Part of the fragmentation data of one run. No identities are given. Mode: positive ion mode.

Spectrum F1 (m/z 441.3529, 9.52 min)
123.0804(9); 139.0363(10); 167.0155(9); 172.1185(8); 184.9420(8); 205.0665(10); 207.1782(10); 220.9413(18); 227.1526(9); 237.2545(8); 263.1687(7); 269.2346(10); 275.1648(7); 279.1808(9); 291.1588(11); 301.1703(8); 304.9018(7); 306.8945(8); 309.1250(9); 313.7226(8); 352.7786(9); 360.1965(8); 385.3123(7); 400.2694(8); 406.2205(10); 427.3515(8); 439.1249(9); 441.3529(100)

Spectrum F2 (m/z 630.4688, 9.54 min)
158.9632(19); 161.0711(9); 167.0078(7); 175.1160(7); 192.1378(9); 212.1956(19); 217.8988(9); 224.1360(7); 226.9490(16); 234.1816(12); 258.2743(8); 273.1875(8); 301.2118(7); 306.8895(7); 330.2062(8); 353.2722(7); 362.9243(13); 373.2347(9); 376.2424(17); 376.8463(7); 419.2745(14); 424.8938(8); 430.9082(22); 440.9705(8); 536.3104(9); 572.7219(8); 581.0685(8); 630.4697(100)

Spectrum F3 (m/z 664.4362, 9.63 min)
133.0841(14); 212.1697(13); 215.1079(12); 226.9520(20); 252.8760(20); 266.9697(14); 271.2599(12); 272.1687(13); 327.0312(14); 362.9240(21); 388.8404(11); 412.8947(12); 498.8990(14); 520.8444(11); 526.3779(11); 527.9088(11); 552.3395(12); 599.3502(11); 602.3433(29); 603.3561(23); 630.3755(15); 631.3437(23); 653.4446(14); 661.4083(16); 662.3661(40); 662.4347(20); 662.4741(14); 664.4398(100)

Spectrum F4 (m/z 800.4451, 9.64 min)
158.9588(10); 200.9546(8); 226.9487(17); 241.0742(9); 281.1063(10); 288.9319(11); 289.2127(9); 300.0936(10); 310.1161(9); 328.1082(8); 392.2308(8); 394.2556(8); 408.2367(9); 431.9187(10); 508.5403(8); 541.3370(9); 566.2955(14); 567.3083(10); 602.2816(41); 603.2884(28); 604.2803(25); 605.2749(12); 664.4341(10); 692.4161(11); 704.3135(11); 732.4357(9); 753.3203(8); 800.4458(100)

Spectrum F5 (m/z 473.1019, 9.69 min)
116.0538(5); 172.1146(18); 173.1154(5); 270.0178(3); 286.0345(6); 395.1594(3); 471.1047(100); 471.3267(4); 473.1031(72)

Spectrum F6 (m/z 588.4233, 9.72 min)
178.9718(7); 191.0358(7); 193.0880(8); 212.2015(10); 221.0418(8); 232.9606(6); 234.1819(26); 235.1805(7); 247.0940(8); 287.1179(6); 311.0315(9); 311.0982(9); 314.2833(8); 323.1376(12); 329.1726(7); 377.2284(6); 378.2414(6); 382.8276(8); 444.8869(8); 494.5224(9); 499.3808(9); 500.4933(7); 501.2416(10); 528.7687(7); 529.3730(8); 540.7396(7); 586.5844(6); 588.4207(100)

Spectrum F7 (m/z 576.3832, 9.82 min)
153.0278(8); 216.9126(9); 217.1032(7); 226.9535(7); 232.1441(10); 246.1563(8); 248.0899(7); 257.1782(9); 269.1299(7); 306.8997(14); 310.3122(7); 334.1491(7); 363.1487(9); 390.6870(10); 414.1208(9); 435.2422(8); 437.3208(6); 439.1499(8); 442.8882(9); 471.8872(9); 511.4166(7); 540.6701(7); 552.3485(7); 565.4052(7); 573.3978(10); 573.4420(27); 573.9038(8); 576.3822(100)

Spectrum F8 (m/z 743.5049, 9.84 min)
147.1131(3); 175.0317(3); 226.9535(9); 302.2143(4); 315.1271(4); 329.2556(3); 371.1573(3); 389.2682(3); 394.2498(3); 404.9236(3); 430.9171(4); 446.8790(3); 462.3508(3); 497.1328(3); 498.9005(3); 523.6051(4); 540.1058(3); 541.7861(3); 547.4341(3); 558.7615(3); 606.3693(3); 635.3021(4); 677.2180(3); 689.8574(3); 739.4773(3); 740.4922(5); 741.4922(3); 743.5052(100)

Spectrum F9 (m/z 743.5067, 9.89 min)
226.9496(1); 442.8491(1); 605.3696(1); 725.4935(1); 741.4938(1); 743.5065(100)

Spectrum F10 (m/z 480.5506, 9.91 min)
129.0918(4); 139.0410(4); 226.9577(3); 228.0565(3); 242.2810(4); 256.2950(4); 295.1117(4); 354.2793(4); 404.7697(3); 426.8090(3); 439.1315(8); 440.1430(3); 441.1295(3); 441.2883(4); 442.1334(3); 466.3353(3); 477.2720(3); 477.3225(4); 477.3553(4); 477.3951(3); 480.5492(100)

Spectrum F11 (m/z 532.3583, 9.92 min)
158.9613(7); 226.9420(7); 254.1424(8); 262.2622(11); 281.2499(9); 282.2789(9); 333.2331(9); 395.2273(5); 397.7172(12); 429.2838(7); 465.4271(9); 466.2193(9); 471.2004(9); 476.2905(7); 485.3375(8); 495.2931(7); 496.8401(10); 529.3756(8); 529.4268(7); 530.3922(9); 530.5242(39); 532.3552(100)

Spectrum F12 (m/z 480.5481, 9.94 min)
243.2797(5); 256.3030(5); 271.3190(7); 331.0062(5); 410.3388(5); 410.7703(7); 440.1407(6); 440.7534(5); 477.3424(5); 480.5499(100)

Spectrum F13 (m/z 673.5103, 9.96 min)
123.0914(2); 220.9383(2); 226.9527(3); 234.1803(2); 235.1642(4); 250.1760(2); 266.1378(2); 269.7247(2); 293.1388(3); 362.2314(5); 364.2328(3); 376.2430(3); 376.2803(2); 424.8868(2); 437.0339(3); 460.3083(9); 462.3171(28); 463.3243(5); 464.3204(4); 481.2071(2); 531.3854(2); 555.1778(3); 589.3885(3); 602.3311(2); 670.6151(2); 671.3730(5); 671.4921(27); 673.5106(100)

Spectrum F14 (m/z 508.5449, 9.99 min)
143.8578(6); 177.1101(5); 226.9497(11); 256.2620(16); 257.2663(5); 276.1528(5); 284.2868(4); 285.3030(5); 286.2418(6); 294.9270(6); 318.7946(6); 363.2133(7); 364.1660(7); 374.8822(5); 410.4837(7); 415.1341(5); 421.8235(5); 456.8636(5); 468.3488(5); 471.1066(5); 490.4325(5); 492.5459(6); 506.3532(6); 506.5583(6); 508.5438(100)

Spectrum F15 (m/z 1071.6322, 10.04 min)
80.0295(9); 153.0870(11); 187.0897(9); 206.0768(11); 224.1621(20); 226.9477(10); 248.1205(18); 271.1059(9); 285.2393(10); 312.2121(9); 315.2792(9); 351.1805(9); 361.2134(9); 362.1913(11); 388.8444(10); 456.8340(9); 457.2680(9); 481.5870(17); 487.4224(9); 489.2898(22); 563.2685(9); 616.3950(25); 617.3919(10); 638.2757(9); 997.7268(11); 998.6260(9); 1069.6749(10); 1071.6332(100)

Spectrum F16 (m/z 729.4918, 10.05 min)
113.1116(5); 181.1565(5); 184.8911(6); 220.1078(5); 321.1765(6); 327.8488(6); 388.7384(6); 388.8522(5); 394.2564(6); 400.1262(5); 431.2531(5); 431.3151(6); 449.2089(5); 456.8369(14); 466.5717(5); 469.2065(5); 473.2332(5); 473.3347(6); 478.2744(5); 524.8271(6); 525.7617(7); 660.3210(5); 685.4579(7); 689.3506(5); 725.4897(6); 726.4866(7); 727.4718(5); 729.4908(100)

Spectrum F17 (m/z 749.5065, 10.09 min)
136.1182(9); 164.0707(7); 226.9493(25); 234.1774(8); 264.2644(7); 284.1237(11); 287.2395(10); 450.2979(9); 450.9274(7); 466.5509(8); 471.1010(8); 478.2929(12); 479.2901(13); 495.3189(9); 496.3189(13); 618.7267(7); 626.5287(7); 678.4428(8); 689.4819(23); 690.4891(15); 704.2449(9); 711.3881(8); 745.4898(14); 746.4846(7); 747.4956(16); 747.6956(7); 747.8428(11); 749.5071(100)

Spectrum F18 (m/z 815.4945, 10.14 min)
200.9490(2); 226.9530(6); 248.1370(2); 308.8905(2); 360.2493(11); 361.2537(2); 362.9312(2); 377.2482(2); 395.3905(3); 404.9218(2); 424.9236(2); 447.9038(3); 450.3358(3); 473.3283(2); 478.2332(23); 479.2298(2); 479.2835(2); 480.2323(8); 489.2960(3); 540.8815(2); 608.8708(3); 687.7211(2); 727.7837(3); 734.9263(3); 751.7751(2); 813.5427(3); 813.6011(4); 815.4943(100)

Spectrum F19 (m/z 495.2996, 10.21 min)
158.9640(1); 185.8857(1); 196.9794(1); 221.9157(1); 226.9534(9); 227.9783(1); 242.2825(1); 243.2889(1); 254.2471(1); 264.2612(1); 283.1724(1); 288.9205(1); 310.8421(1); 313.1025(1); 354.8152(1); 357.1397(1); 362.9287(2); 394.2891(1); 415.2721(1); 455.1765(1); 457.3106(1); 471.7934(1); 475.1792(1); 480.4783(1); 492.5471(2); 493.2292(1); 493.5480(2); 495.2996(100)

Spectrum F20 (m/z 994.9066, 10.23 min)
152.0741(4); 158.9689(4); 226.9551(11); 269.1204(4); 273.1810(3); 427.2450(3); 454.2640(3); 487.3917(4); 497.4171(3); 519.3590(3); 521.6170(3); 522.4310(5); 522.5958(100); 523.5980(34); 524.6049(10); 525.3785(4); 543.3998(3); 563.3536(4); 569.2740(3); 654.1115(4); 669.4303(3); 858.7382(3); 876.7253(3); 901.5200(3); 992.6605(3); 994.8989(7)

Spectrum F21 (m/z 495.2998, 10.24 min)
77.1116(1); 158.9661(1); 189.9892(1); 226.9514(6); 256.2630(1); 279.1974(1); 288.9198(1); 294.9376(1); 306.1263(1); 320.8554(1); 340.7301(1); 362.9208(1); 385.2849(1); 402.4305(1); 402.6780(1); 415.2801(1); 429.2935(1); 454.3953(1); 457.1359(1); 478.4167(1); 479.4481(1); 491.2173(1); 492.5534(2); 493.2282(1); 493.4608(1); 493.5525(1); 493.7583(1); 495.3000(100)

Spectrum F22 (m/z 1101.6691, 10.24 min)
127.0421(9); 226.9537(12); 285.2415(9); 331.1834(10); 395.2322(9); 549.3311(11); 582.0091(10); 593.3309(10); 625.3521(14); 630.4669(10); 633.3552(9); 694.4128(9); 775.4121(12); 775.4649(11); 775.5472(10); 794.4768(16); 871.5251(12); 885.5261(16); 887.5545(10); 925.5561(11); 939.5892(13); 941.5426(10); 943.5706(16); 955.5668(9); 1020.5952(10); 1078.3743(9); 1099.6489(26); 1101.6678(100)

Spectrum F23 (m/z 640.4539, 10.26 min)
158.9562(2); 172.9969(2); 234.1824(20); 235.1855(4); 238.9004(2); 301.1425(2); 305.1736(1); 307.1334(2); 343.0337(2); 397.2605(2); 429.2629(8); 430.2582(5); 431.2527(2); 432.9283(2); 478.7953(2); 569.3842(2); 573.3362(2); 577.4372(2); 597.5094(2); 620.7032(2); 637.6368(2); 638.4462(2); 640.4537(100)

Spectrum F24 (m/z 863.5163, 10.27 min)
212.1986(5); 286.1383(4); 320.8644(7); 324.2726(4); 337.1573(5); 346.7903(4); 360.3204(7); 392.2456(4); 393.2498(5); 413.2827(4); 434.1930(30); 435.1957(17); 437.2043(7); 438.2036(4); 457.8552(6); 491.2877(5); 522.5941(9); 523.5992(10); 530.5181(8); 531.5135(6); 531.5456(4); 645.3864(100); 646.3882(44); 646.4541(6); 647.3951(12); 648.3901(7); 861.6082(8); 863.5151(53)

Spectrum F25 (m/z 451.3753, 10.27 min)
261.0129(3); 296.2923(4); 342.3017(4); 368.8143(4); 372.3699(4); 405.2501(3); 413.2619(11); 422.8950(3); 449.3393(3); 451.3740(100)

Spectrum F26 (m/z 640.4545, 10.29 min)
163.1465(3); 184.0018(4); 184.8911(3); 226.9427(3); 234.1794(15); 235.1857(3); 243.1585(4); 257.2134(3); 265.8878(3); 301.1427(4); 305.1312(4); 306.1717(5); 306.8930(3); 323.1949(3); 429.2572(25); 430.2603(5); 431.2743(3); 464.7678(3); 472.8954(3); 501.3264(4); 536.4349(4); 569.3782(3); 570.3820(3); 606.3873(3); 638.8641(3); 640.4517(100)

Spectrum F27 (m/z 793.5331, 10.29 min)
226.9511(4); 234.1822(4); 262.1443(21); 263.1464(4); 284.1252(23); 285.1294(7); 320.2190(3); 350.2488(4); 450.2964(13); 451.3007(5); 452.2977(3); 452.4905(3); 478.2911(63); 479.2959(19); 480.2889(3); 495.3197(75); 496.3201(24); 497.3205(3); 660.7945(5); 689.4832(87); 690.4888(33); 691.4886(12); 733.5150(5); 734.5179(3); 749.5092(8); 750.5024(4); 791.5125(4); 793.5325(100)

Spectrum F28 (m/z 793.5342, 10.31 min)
212.2027(2); 226.9511(2); 234.1803(2); 262.1451(6); 263.1439(2); 266.1114(1); 284.1229(8); 285.1295(2); 326.1273(1); 338.2558(1); 350.2475(1); 450.2996(3); 478.2921(17); 479.2934(6); 480.2982(1); 495.3182(24); 496.3198(6); 497.3222(2); 592.8038(1); 661.4849(2); 689.4835(23); 690.4861(12); 691.4921(6); 733.5064(4); 734.5089(2); 749.5064(6); 750.5090(2); 793.5338(100)

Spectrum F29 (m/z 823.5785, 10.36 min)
158.9656(18); 183.0795(11); 210.1970(10); 226.9530(9); 234.1815(10); 284.1314(11); 298.9224(10); 317.1902(9); 346.7892(12); 346.8929(10); 362.9199(10); 382.2689(18); 392.2354(29); 392.2889(10); 393.2417(11); 466.5352(12); 472.8259(10); 508.5400(18); 522.3172(15); 541.8184(10); 566.3427(13); 612.3878(27); 616.4431(11); 765.0610(11); 789.4865(9); 820.5153(10); 821.5144(10); 823.5766(100)

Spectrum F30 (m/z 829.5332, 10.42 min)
153.0451(9); 199.0547(11); 200.9519(10); 219.1404(8); 226.9509(38); 334.0402(9); 355.3178(9); 362.9252(19); 392.2349(9); 400.2121(21); 401.2088(18); 426.7364(9); 431.9147(11); 473.3395(9); 481.3120(11); 491.3632(12); 495.3241(12); 495.7495(14); 522.5878(9); 560.8668(9); 597.3737(9); 611.4012(100); 612.4077(38); 613.0121(9); 613.4006(13); 614.4296(9); 693.4695(9); 829.5273(62)

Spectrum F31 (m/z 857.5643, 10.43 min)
158.9839(9); 226.9506(16); 252.8842(7); 262.1484(15); 267.1160(6); 284.1248(7); 285.2426(6); 340.2123(7); 362.9251(8); 458.3453(7); 466.5272(12); 495.3180(27); 496.3204(10); 522.5985(13); 523.6005(7); 530.5231(10); 542.3190(10); 651.8464(7); 688.7602(7); 709.5314(7); 753.5198(12); 754.5102(9); 797.5379(15); 798.5500(8); 811.4022(7); 853.5266(6); 855.5332(7); 857.5629(100)

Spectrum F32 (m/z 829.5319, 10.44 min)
120.9654(8); 174.1271(7); 184.8802(7); 226.9498(14); 234.1764(8); 235.1530(10); 284.1512(10); 320.8912(7); 325.2664(7); 346.2336(10); 362.9237(12); 400.2122(26); 401.2142(9); 461.2560(8); 463.3427(7); 489.7892(7); 492.8023(7); 495.5499(7); 522.5992(8); 557.4169(7); 590.3021(10); 611.4036(100); 612.3995(51); 615.5573(7); 724.4677(8); 731.5311(8); 799.1913(8); 829.5341(54)

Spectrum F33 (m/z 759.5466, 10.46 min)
163.1414(9); 226.9476(13); 230.0987(13); 237.1808(11); 245.1581(11); 250.1388(23); 251.1401(10); 320.2924(11); 416.3078(23); 417.3157(16); 443.3098(10); 444.3026(43); 445.3102(18); 449.2677(10); 461.3380(58); 462.3380(12); 463.3372(10); 522.5953(11); 568.3955(11); 575.5211(10); 652.5035(10); 655.4999(69); 656.5043(33); 657.5049(12); 714.4328(10); 715.5110(12); 756.6889(10); 759.5468(100)

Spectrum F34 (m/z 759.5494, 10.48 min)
182.1570(2); 212.1976(3); 226.9493(2); 228.1584(2); 234.1835(3); 250.1401(5); 251.1438(2); 292.1526(2); 316.2589(2); 400.3225(2); 416.3134(6); 444.3101(19); 445.3139(4); 461.3334(20); 462.3365(7); 463.3423(2); 503.3405(3); 655.4983(26); 656.5054(7); 657.4993(3); 658.4957(2); 699.5250(4); 700.5272(2); 715.5186(5); 716.5275(5); 717.5251(2); 757.4723(2); 759.5466(100)

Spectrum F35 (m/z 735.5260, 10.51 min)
172.0951(6); 173.1030(5); 209.0963(6); 212.2026(15); 223.0884(5); 226.9485(14); 228.1590(16); 234.1855(9); 244.1434(5); 266.1194(7); 284.1230(8); 288.9218(5); 290.1817(6); 362.9307(8); 409.3073(5); 420.2840(7); 422.3165(7); 430.9171(13); 439.3527(32); 440.3580(13); 478.2896(17); 479.2823(6); 523.5963(7); 524.3325(32); 525.3439(8); 581.3854(6); 733.8396(5); 735.5281(100)

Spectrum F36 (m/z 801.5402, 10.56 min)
158.9652(25); 174.9343(9); 200.9462(17); 226.9512(58); 234.1832(9); 256.1274(9); 266.1248(9); 284.1276(17); 294.9391(13); 402.2882(9); 407.3324(9); 430.9124(23); 458.8781(9); 466.5288(9); 468.7926(9); 498.8993(15); 499.9548(10); 502.3285(12); 522.5873(11); 530.3167(16); 548.2914(9); 566.8861(17); 661.7997(9); 741.5170(42); 742.5162(10); 760.7705(9); 799.4997(13); 801.5417(100)

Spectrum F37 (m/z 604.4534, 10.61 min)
158.9562(5); 173.1173(4); 182.8964(5); 202.0196(5); 212.1968(9); 226.9501(4); 234.1836(29); 262.1847(4); 285.8276(4); 294.9406(4); 336.9389(5); 360.2416(3); 360.2698(5); 393.2632(6); 393.7903(3); 394.2553(4); 463.2669(4); 467.3111(4); 467.5263(4); 516.3434(3); 538.7881(4); 541.3367(4); 570.8608(5); 587.4763(4); 601.3730(4); 601.4642(6); 602.5186(4); 604.4550(100)

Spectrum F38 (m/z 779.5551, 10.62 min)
158.9637(5); 181.0433(6); 216.9067(5); 226.9519(9); 234.1825(12); 266.1113(5); 279.1807(4); 284.1248(9); 338.2438(31); 339.2448(13); 392.2417(62); 393.2420(16); 478.2931(12); 479.2930(3); 495.3254(6); 495.4566(3); 496.3218(5); 522.5961(5); 523.5949(4); 568.3567(19); 569.3547(8); 583.8782(4); 611.4012(4); 689.4845(4); 690.4897(5); 714.5390(3); 777.5754(4); 779.5514(100)

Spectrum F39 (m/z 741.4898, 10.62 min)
226.9506(9); 228.1574(7); 241.8473(5); 254.8884(4); 272.1685(5); 296.0251(5); 300.2038(7); 332.8188(5); 335.7518(5); 345.1640(5); 347.1896(9); 369.8853(5); 391.2095(10); 430.9229(4); 442.8907(5); 529.2767(5); 540.4017(6); 540.9061(4); 574.1609(5); 577.6668(5); 603.3568(7); 604.8049(4); 648.3208(6); 677.4095(4); 706.4804(5); 725.5354(6); 739.5706(7); 741.4888(100)

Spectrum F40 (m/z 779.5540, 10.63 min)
181.0468(3); 226.9501(3); 234.1819(6); 236.1826(1); 253.1003(2); 266.1145(2); 284.1249(7); 338.2451(7); 339.2459(5); 392.2390(32); 393.2433(6); 394.2447(3); 410.4714(1); 430.9167(2); 478.2902(4); 479.2968(5); 495.3157(3); 496.3187(2); 522.6023(1); 568.3595(7); 569.3627(5); 570.3823(2); 646.8333(1); 689.4807(6); 690.4897(2); 729.5778(1); 777.5461(2); 779.5525(100)

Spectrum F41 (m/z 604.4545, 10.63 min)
138.1341(7); 179.0223(6); 200.9460(11); 212.2026(11); 226.9755(6); 234.1823(28); 282.3171(6); 284.8534(6); 285.8108(6); 346.1852(5); 393.2592(14); 394.2680(7); 395.2677(8); 430.9097(6); 438.8997(6); 472.9254(6); 489.3882(5); 490.4190(6); 513.8093(6); 542.4440(8); 556.8136(7); 601.4550(4); 601.8960(6); 602.3844(6); 602.4544(4); 604.4540(100)

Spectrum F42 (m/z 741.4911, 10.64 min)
111.0634(2); 158.9598(2); 162.0931(2); 184.8899(2); 226.9513(3); 227.9541(2); 234.1803(2); 242.1755(2); 244.1369(2); 262.1352(2); 301.1701(2); 391.2037(11); 392.2028(3); 420.8183(2); 437.1668(2); 487.2331(2); 500.3773(2); 510.6966(2); 522.5898(3); 566.8922(2); 603.3520(3); 604.3561(3); 687.5589(2); 738.6568(2); 739.2920(2); 739.4818(3); 739.5535(2); 741.4889(100)

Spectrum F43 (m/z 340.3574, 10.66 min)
111.0782(2); 123.1179(2); 125.1336(2); 128.1032(2); 158.1243(2); 163.1516(2); 170.1553(5); 184.8857(2); 204.9839(2); 212.1958(4); 223.2043(2); 263.1655(2); 268.2721(2); 282.2755(2); 298.3120(2); 301.7198(3); 303.3030(5); 321.3079(2); 322.3211(3); 327.7659(2); 335.2016(2); 337.2379(2); 338.2652(2); 338.3388(14); 340.3579(100)

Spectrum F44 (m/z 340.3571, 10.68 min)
170.1528(7); 184.8830(7); 190.9034(6); 237.2177(6); 249.1916(7); 267.2625(6); 303.2949(6); 321.3120(5); 323.3166(5); 338.3399(14); 340.3561(100)

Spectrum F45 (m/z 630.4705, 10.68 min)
139.9743(5); 156.1334(5); 158.9624(10); 163.0296(4); 171.0470(4); 212.1987(9); 226.9516(40); 229.0313(6); 234.1812(27); 235.1842(7); 287.1484(5); 320.2961(5); 349.2660(5); 362.9265(36); 373.1310(5); 373.1579(6); 419.2700(17); 420.2839(10); 421.2932(6); 430.9090(13); 431.9229(4); 452.9456(5); 498.9032(5); 560.9751(6); 599.8718(5); 628.4094(5); 628.8874(5); 630.4676(100)

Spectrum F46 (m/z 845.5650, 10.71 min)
128.1032(7); 226.9558(8); 235.1896(8); 284.1237(19); 392.2433(22); 393.2404(12); 402.2770(9); 405.2221(8); 490.2517(7); 494.5681(12); 495.3187(41); 496.3254(14); 502.3303(7); 514.3329(8); 530.3204(28); 531.3232(24); 542.3128(9); 566.8857(8); 632.3908(9); 636.4163(7); 741.5113(39); 742.5276(41); 743.5186(12); 780.5625(9); 808.0085(8); 813.0867(8); 843.5831(15); 845.5645(100)

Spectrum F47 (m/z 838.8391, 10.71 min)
181.0493(7); 182.1919(10); 226.9495(100); 244.1401(10); 268.9733(7); 336.2115(7); 337.2232(7); 392.2379(22); 393.2487(7); 402.2804(15); 410.3506(8); 430.9189(10); 432.9119(10); 438.5246(8); 495.2983(8); 513.2367(8); 520.3447(7); 522.8265(7); 566.8856(17); 571.8219(7); 632.5460(9); 634.8737(18); 676.0169(7); 702.8582(20); 730.4922(8); 739.4680(8); 771.5047(9); 835.5490(8)

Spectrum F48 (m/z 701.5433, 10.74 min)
158.9643(18); 226.9491(35); 232.1259(7); 250.1383(19); 278.1773(11); 279.1641(6); 324.8141(7); 343.9928(7); 362.9269(10); 392.2369(8); 430.9117(44); 444.2321(7); 444.3089(11); 445.3278(7); 461.3353(7); 489.3620(9); 490.3456(34); 491.3507(14); 492.3644(10); 496.3741(7); 498.8943(10); 566.8701(15); 567.8120(8); 657.5004(7); 665.4294(7); 665.9155(7); 698.8832(7); 701.5427(100)

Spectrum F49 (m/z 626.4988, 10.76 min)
67.0044(6); 124.1225(6); 128.1044(7); 129.1064(7); 143.1224(7); 156.1340(13); 158.9637(7); 163.1435(7); 194.0793(8); 212.0739(7); 212.1725(7); 212.1999(100); 213.2010(16); 214.2271(7); 234.1837(16); 283.0181(8); 294.9420(8); 335.2122(8); 354.8861(7); 363.2169(8); 388.2674(6); 395.0105(7); 395.3508(7); 419.3050(9); 453.8225(7); 488.7896(7); 489.3310(8); 558.4650(6)

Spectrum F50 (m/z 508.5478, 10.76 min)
164.9922(58); 226.9491(100); 241.1915(51); 254.2406(57); 256.2637(60); 258.2709(51); 270.2805(65); 284.2883(51); 302.8650(53); 348.2770(64); 374.8705(50); 439.1582(50); 440.3728(53); 441.2986(64); 451.8108(83); 462.7958(53); 474.2985(53); 499.3139(62); 505.3314(49); 505.3740(56); 506.5688(36)

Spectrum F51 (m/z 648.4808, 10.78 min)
171.8965(2); 181.0455(3); 197.0239(2); 212.2043(2); 218.9148(2); 226.9525(9); 234.1825(13); 252.8618(2); 306.8926(2); 318.8618(2); 363.9378(2); 377.1628(2); 419.2746(6); 421.2838(3); 422.2811(2); 437.2870(7); 438.2984(5); 446.8955(2); 463.2882(3); 484.2545(2); 488.7762(2); 501.4240(2); 515.1364(2); 614.8804(2); 644.4899(3); 645.4929(3); 646.4902(5); 648.4786(100)

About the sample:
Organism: Cyanobacteria
Instrument: maXis
Preparation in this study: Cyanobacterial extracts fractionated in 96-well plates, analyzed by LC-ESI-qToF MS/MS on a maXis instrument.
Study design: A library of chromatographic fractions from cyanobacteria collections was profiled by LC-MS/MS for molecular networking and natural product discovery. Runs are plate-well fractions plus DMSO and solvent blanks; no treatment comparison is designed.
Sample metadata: method: LC-ESI-qToF MS/MS, maXis
Title: Cyanobacteria
